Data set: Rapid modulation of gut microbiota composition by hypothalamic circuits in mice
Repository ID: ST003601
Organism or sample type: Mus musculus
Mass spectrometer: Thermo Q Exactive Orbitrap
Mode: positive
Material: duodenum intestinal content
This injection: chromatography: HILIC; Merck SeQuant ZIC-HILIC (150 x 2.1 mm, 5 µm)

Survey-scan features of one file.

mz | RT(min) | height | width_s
517.330 | 7.68 | 1.4e5 | 49
79.990 | 7.68 | 1.2e5 | 55
421.244 | 7.68 | 1.2e5 | 33
388.253 | 7.68 | 1.2e5 | 43
103.955 | 7.68 | 1.1e5 | 33
129.102 | 7.68 | 9.6e4 | 43
158.118 | 7.68 | 9.0e4 | 26
226.118 | 7.68 | 8.5e4 | 62
267.171 | 7.68 | 6.1e4 | 16
169.097 | 7.68 | 5.7e4 | 46
508.339 | 7.74 | 1.6e6 | 10
146.980 | 7.74 | 1.5e6 | 49
83.063 | 7.74 | 1.1e6 | 33
679.382 | 7.74 | 1.0e6 | 10
274.176 | 7.74 | 6.5e5 | 20
395.290 | 7.74 | 5.3e5 | 10
128.107 | 7.74 | 3.7e5 | 55
160.109 | 7.74 | 2.3e5 | 16
66.034 | 7.74 | 2.1e5 | 68
380.218 | 7.74 | 2.0e5 | 13
81.047 | 7.74 | 1.6e5 | 33
145.986 | 7.74 | 1.4e5 | 43
131.533 | 7.74 | 1.0e5 | 20
184.985 | 7.74 | 8.9e4 | 59
232.118 | 7.74 | 8.4e4 | 39
85.076 | 7.74 | 7.7e4 | 26
172.133 | 7.74 | 7.3e4 | 46
585.397 | 7.74 | 7.3e4 | 33
188.128 | 7.79 | 5.5e5 | 16
138.091 | 7.79 | 4.8e5 | 13
124.076 | 7.79 | 4.5e5 | 16
267.134 | 7.79 | 3.7e5 | 13
500.344 | 7.79 | 2.8e5 | 26
506.324 | 7.79 | 2.5e5 | 16
230.186 | 7.79 | 1.5e5 | 23
211.144 | 7.79 | 1.5e5 | 23
485.268 | 7.79 | 1.3e5 | 16
143.082 | 7.79 | 1.1e5 | 30
436.264 | 7.85 | 1.7e6 | 10
379.295 | 7.85 | 9.1e5 | 13
